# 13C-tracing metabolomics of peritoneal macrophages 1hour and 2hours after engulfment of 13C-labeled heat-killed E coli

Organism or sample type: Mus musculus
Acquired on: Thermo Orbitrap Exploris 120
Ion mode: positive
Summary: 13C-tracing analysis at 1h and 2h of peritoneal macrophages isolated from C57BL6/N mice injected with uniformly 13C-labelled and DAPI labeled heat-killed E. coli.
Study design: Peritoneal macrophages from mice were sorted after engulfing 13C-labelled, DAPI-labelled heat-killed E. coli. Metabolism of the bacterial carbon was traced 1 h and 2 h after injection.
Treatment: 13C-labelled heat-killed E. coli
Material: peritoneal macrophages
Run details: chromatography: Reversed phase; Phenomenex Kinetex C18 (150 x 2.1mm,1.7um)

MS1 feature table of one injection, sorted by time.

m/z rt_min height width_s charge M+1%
788.233 2.38 9.0e4 13 - -
619.862 2.38 8.8e4 2 2 75
776.560 2.38 8.5e4 17 - -
336.311 2.38 6.7e4 2 - -
114.074 2.38 6.3e4 4 - -
96.056 2.38 4.8e4 2 - -
96.068 2.38 4.8e4 2 - -
746.510 2.38 1.1e6 21 1 49
313.235 2.38 7.6e5 2 1 18
308.280 2.38 6.2e5 2 1 20
291.253 2.38 5.6e5 2 1 18
768.492 2.38 3.5e5 19 1 47
617.385 2.38 2.5e5 2 2 86
339.208 2.38 1.3e5 2 - -
727.538 2.38 9.0e4 14 - -
836.479 2.38 6.6e4 19 - -
795.608 2.38 4.6e4 14 - -
595.372 2.39 2.7e5 2 2 65
478.348 2.39 1.3e5 2 2 38
597.849 2.39 1.1e5 1 2 60
269.209 2.39 1.1e5 1 - -
575.836 2.39 1.0e5 2 2 58
308.295 2.39 1.0e5 3 - -
321.167 2.39 6.8e4 2 - -
480.826 2.39 5.8e4 2 - -
790.231 2.39 5.7e4 15 - -
670.612 2.39 4.7e4 25 - -
126.103 2.40 9.7e5 2 - -
128.118 2.40 9.0e5 2 1 6
87.092 2.40 7.1e5 2 - -
112.087 2.40 5.9e5 2 - -
111.092 2.40 5.6e5 2 - -
138.103 2.40 2.7e5 2 - -
505.390 2.40 2.4e5 3 2 51
140.118 2.40 2.4e5 2 - -
113.108 2.40 2.3e5 2 - -
99.092 2.40 2.1e5 2 - -
573.359 2.40 2.1e5 2 2 69
169.145 2.40 1.9e5 5 - -
110.522 2.40 1.6e5 1 - -
114.103 2.40 1.6e5 2 - -
456.335 2.40 1.4e5 1 2 44
125.107 2.40 1.2e5 2 - -
142.134 2.40 1.0e5 5 - -
101.108 2.40 9.3e4 2 - -
348.287 2.40 9.3e4 4 - -
175.098 2.40 7.6e4 3 - -
119.082 2.40 7.0e4 5 - -
127.123 2.40 4.6e4 5 - -
551.345 2.40 1.5e5 2 2 68
402.409 2.40 9.0e4 3 - -
70.065 2.40 7.9e4 5 - -
553.823 2.40 7.9e4 2 2 69
507.867 2.40 7.8e4 4 2 77
436.799 2.40 6.0e4 1 - -
76.039 2.40 5.9e4 5 - -
434.322 2.41 8.8e4 2 - -
280.263 2.41 7.5e4 4 - -
789.234 2.41 6.3e4 16 - -
529.332 2.41 5.6e4 2 - -
430.389 2.42 4.4e5 4 1 25
564.296 2.42 1.5e5 1 1 38
569.251 2.42 6.7e4 1 - -
762.558 2.42 6.1e4 2 - -
722.509 2.43 1.1e5 5 1 36
483.377 2.43 1.1e5 3 2 56
718.531 2.43 8.7e4 2 - -
712.500 2.43 5.2e4 2 - -
678.480 2.43 9.3e4 2 1 37
717.456 2.43 5.7e4 2 - -
324.290 2.43 5.0e4 4 - -
346.272 2.43 4.9e4 3 - -
674.505 2.44 1.3e5 2 1 37
128.082 2.44 5.1e4 15 - -
101.071 2.44 4.8e5 3 - -
360.363 2.44 3.8e5 4 1 26
425.215 2.44 3.1e5 47 1 25
634.453 2.44 1.7e5 2 1 33
590.427 2.45 1.7e5 2 1 36
630.479 2.45 1.6e5 2 1 32
110.522 2.45 1.1e5 2 - -
175.098 2.45 7.0e4 3 - -
399.349 2.45 5.1e4 2 - -
70.065 2.45 4.5e4 2 - -
586.453 2.45 2.2e5 2 1 29
438.298 2.45 1.5e5 4 1 28
546.355 2.45 5.7e4 10 - -
546.400 2.46 1.7e5 2 1 36
542.427 2.47 2.5e5 2 1 31
595.422 2.47 5.0e4 3 - -
498.400 2.47 2.2e5 2 1 28
458.348 2.47 8.7e4 2 - -
218.140 2.47 5.7e4 6 - -
419.277 2.47 5.3e4 2 - -
463.303 2.47 5.1e4 2 - -
249.182 2.47 4.6e4 12 - -
502.317 2.47 1.1e6 2 1 33
530.348 2.47 4.6e5 2 1 41
485.290 2.47 4.6e5 2 1 35
553.328 2.47 2.8e5 2 - -
